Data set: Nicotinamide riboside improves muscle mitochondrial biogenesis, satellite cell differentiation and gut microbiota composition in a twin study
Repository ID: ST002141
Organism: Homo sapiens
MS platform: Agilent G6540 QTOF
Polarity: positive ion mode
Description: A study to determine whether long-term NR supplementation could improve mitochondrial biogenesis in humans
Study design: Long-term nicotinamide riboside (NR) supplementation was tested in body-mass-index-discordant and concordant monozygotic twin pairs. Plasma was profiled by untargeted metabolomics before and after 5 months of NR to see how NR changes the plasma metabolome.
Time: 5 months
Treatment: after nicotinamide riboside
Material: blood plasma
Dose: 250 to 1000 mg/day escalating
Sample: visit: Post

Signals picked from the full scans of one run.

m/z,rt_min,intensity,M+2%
289.292,6.11,4.0e2,-
784.515,6.11,4.0e2,-
347.314,6.11,3.9e2,-
367.150,6.12,1.6e3,-
184.072,6.12,6.9e2,-
663.453,6.13,1.2e3,-
351.329,6.13,7.1e2,-
225.130,6.13,6.0e2,-
208.132,6.13,4.8e2,-
114.063,6.13,4.5e2,-
279.161,6.13,4.4e2,-
311.310,6.13,4.0e2,-
251.185,6.14,7.8e2,-
237.168,6.14,6.7e2,-
157.133,6.14,5.7e2,-
425.365,6.14,4.4e2,-
312.324,6.15,3.8e2,-
364.342,6.16,9.1e2,-
226.159,6.16,7.9e2,-
152.037,6.16,6.8e2,-
139.050,6.16,4.4e2,-
166.087,6.16,4.1e2,-
213.146,6.16,4.0e2,-
310.310,6.17,1.9e3,-
452.397,6.17,1.1e3,-
109.077,6.17,9.5e2,-
276.194,6.17,8.6e2,-
114.054,6.17,5.5e2,-
166.123,6.17,5.3e2,-
285.297,6.18,4.9e2,-
452.393,6.19,1.2e3,-
227.173,6.19,7.2e2,-
295.212,6.19,5.4e2,-
538.539,6.19,5.4e2,-
155.082,6.19,5.3e2,-
413.266,6.19,4.9e2,-
256.175,6.19,4.8e2,-
312.328,6.19,4.5e2,-
125.986,6.19,4.3e2,-
392.287,6.20,7.7e2,-
316.320,6.20,4.8e2,-
182.984,6.21,5.2e2,-
317.057,6.21,4.1e2,-
300.108,6.22,1.6e3,-
628.501,6.22,6.0e2,-
384.401,6.22,4.5e2,-
600.468,6.23,6.1e2,-
141.103,6.23,3.8e2,-
208.134,6.24,6.3e2,-
708.504,6.24,4.9e2,-
161.070,6.24,4.2e2,-
227.175,6.25,8.3e2,-
199.129,6.25,6.9e2,-
584.474,6.25,6.5e2,-
223.990,6.25,6.5e2,-
181.170,6.25,6.0e2,-
182.962,6.25,4.4e2,-
162.074,6.26,1.0e3,-
145.076,6.26,5.1e2,-
116.070,6.26,5.1e2,-
167.013,6.26,4.6e2,-
336.315,6.27,6.9e2,-
139.123,6.28,1.0e3,-
266.223,6.28,6.4e2,-
212.149,6.28,6.3e2,-
600.466,6.28,6.2e2,-
346.061,6.29,9.6e2,-
162.113,6.29,6.8e2,-
514.108,6.30,1.6e3,-
151.048,6.30,1.4e3,-
264.118,6.30,9.5e2,-
527.143,6.30,4.3e2,-
643.272,6.30,4.2e2,-
477.162,6.31,2.1e3,-
184.145,6.31,2.1e3,-
152.031,6.31,2.0e3,-
492.125,6.31,1.9e3,-
488.131,6.31,1.7e3,-
347.064,6.31,1.7e3,-
331.092,6.31,1.3e3,-
129.065,6.31,1.2e3,-
809.521,6.31,1.1e3,-
510.113,6.31,1.1e3,-
369.046,6.31,1.1e3,-
337.109,6.31,1.0e3,-
416.146,6.31,8.4e2,-
102.055,6.31,7.1e2,-
59.060,6.31,6.4e2,-
537.096,6.31,5.9e2,-
237.233,6.31,5.6e2,-
128.083,6.31,3.8e2,-
578.103,6.32,6.8e2,-
256.173,6.32,5.4e2,-
175.083,6.32,5.4e2,-
141.065,6.32,5.2e2,-
196.145,6.32,5.2e2,-
546.025,6.33,8.0e2,-
129.139,6.33,5.0e2,-
170.128,6.33,5.0e2,-
644.494,6.33,4.4e2,-
